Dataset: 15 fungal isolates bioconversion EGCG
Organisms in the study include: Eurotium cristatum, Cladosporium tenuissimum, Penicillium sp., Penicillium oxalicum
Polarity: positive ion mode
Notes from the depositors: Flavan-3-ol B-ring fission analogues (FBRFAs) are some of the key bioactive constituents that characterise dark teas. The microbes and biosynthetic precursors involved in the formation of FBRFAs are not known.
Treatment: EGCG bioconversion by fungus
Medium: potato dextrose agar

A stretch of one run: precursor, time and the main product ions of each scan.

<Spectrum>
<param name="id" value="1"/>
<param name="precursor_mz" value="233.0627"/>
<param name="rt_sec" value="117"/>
<mz_values>209.0470 233.0615</mz_values>
<intensity_values>17.5 100.0</intensity_values>
</Spectrum>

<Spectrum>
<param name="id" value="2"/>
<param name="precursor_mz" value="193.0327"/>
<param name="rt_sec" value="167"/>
<mz_values>87.0069 111.0074 112.0126 129.0184 139.0010 140.0042 147.0252 148.0255 157.0115 158.0114 175.0202 176.0226</mz_values>
<intensity_values>14.3 42.2 5.3 68.4 100.0 10.5 28.9 5.7 46.9 5.2 72.1 6.8</intensity_values>
</Spectrum>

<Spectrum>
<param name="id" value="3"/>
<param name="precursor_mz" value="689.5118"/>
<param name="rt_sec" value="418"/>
<mz_values>245.1597 246.1659 263.1678 467.3347 468.3404</mz_values>
<intensity_values>100.0 12.9 19.0 58.3 7.9</intensity_values>
</Spectrum>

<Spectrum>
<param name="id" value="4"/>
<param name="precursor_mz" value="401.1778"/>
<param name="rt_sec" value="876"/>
<mz_values>125.0229 218.0687 223.0726 232.0716 241.0795 273.1119 274.1135 399.0661</mz_values>
<intensity_values>4.8 5.0 5.9 18.7 6.6 100.0 7.9 4.1</intensity_values>
</Spectrum>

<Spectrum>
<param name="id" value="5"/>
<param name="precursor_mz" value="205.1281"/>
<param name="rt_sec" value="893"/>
<mz_values>178.1167 205.1284</mz_values>
<intensity_values>18.8 100.0</intensity_values>
</Spectrum>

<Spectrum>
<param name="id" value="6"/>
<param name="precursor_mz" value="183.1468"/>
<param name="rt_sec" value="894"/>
<mz_values>116.9675 156.1381 157.1423 183.1471</mz_values>
<intensity_values>4.7 77.0 5.9 100.0</intensity_values>
</Spectrum>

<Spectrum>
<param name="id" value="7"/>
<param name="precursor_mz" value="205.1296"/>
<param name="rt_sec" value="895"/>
<mz_values>173.5597 178.1189 205.1286</mz_values>
<intensity_values>4.0 15.3 100.0</intensity_values>
</Spectrum>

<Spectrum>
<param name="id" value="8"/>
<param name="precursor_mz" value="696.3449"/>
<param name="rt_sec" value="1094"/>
<mz_values>147.1141 337.0226 393.0867 525.1780 581.2421 582.2521 637.3087 638.3101 639.3116 696.3462</mz_values>
<intensity_values>9.1 13.9 10.0 7.5 16.7 5.0 100.0 27.6 6.9 26.0</intensity_values>
</Spectrum>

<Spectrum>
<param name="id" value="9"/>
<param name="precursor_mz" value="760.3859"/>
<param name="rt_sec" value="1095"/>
<mz_values>123.0911 124.0863 125.0807 126.0655 760.3865</mz_values>
<intensity_values>6.6 100.0 12.5 6.9 18.0</intensity_values>
</Spectrum>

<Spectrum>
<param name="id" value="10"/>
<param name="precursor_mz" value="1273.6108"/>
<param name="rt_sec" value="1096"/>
<mz_values>581.2422 637.3114 638.3121 1273.6154</mz_values>
<intensity_values>20.2 100.0 37.1 66.8</intensity_values>
</Spectrum>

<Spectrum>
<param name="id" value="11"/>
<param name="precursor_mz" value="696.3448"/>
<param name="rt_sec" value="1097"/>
<mz_values>147.1146 337.0174 393.0798 525.1766 581.2400 582.2449 637.3074 638.3124 639.3117 696.3439</mz_values>
<intensity_values>9.5 10.6 11.2 8.2 27.7 6.5 100.0 35.5 8.9 29.0</intensity_values>
</Spectrum>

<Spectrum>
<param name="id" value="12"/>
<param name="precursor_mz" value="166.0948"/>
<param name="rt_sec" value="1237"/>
<mz_values>107.0638 124.0874 125.0918 166.0949</mz_values>
<intensity_values>5.4 100.0 10.0 51.8</intensity_values>
</Spectrum>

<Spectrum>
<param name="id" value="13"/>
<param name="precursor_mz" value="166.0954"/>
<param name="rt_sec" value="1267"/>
<mz_values>83.0620 124.0844 125.0822 164.0995 166.0945</mz_values>
<intensity_values>10.8 100.0 13.2 5.2 61.3</intensity_values>
</Spectrum>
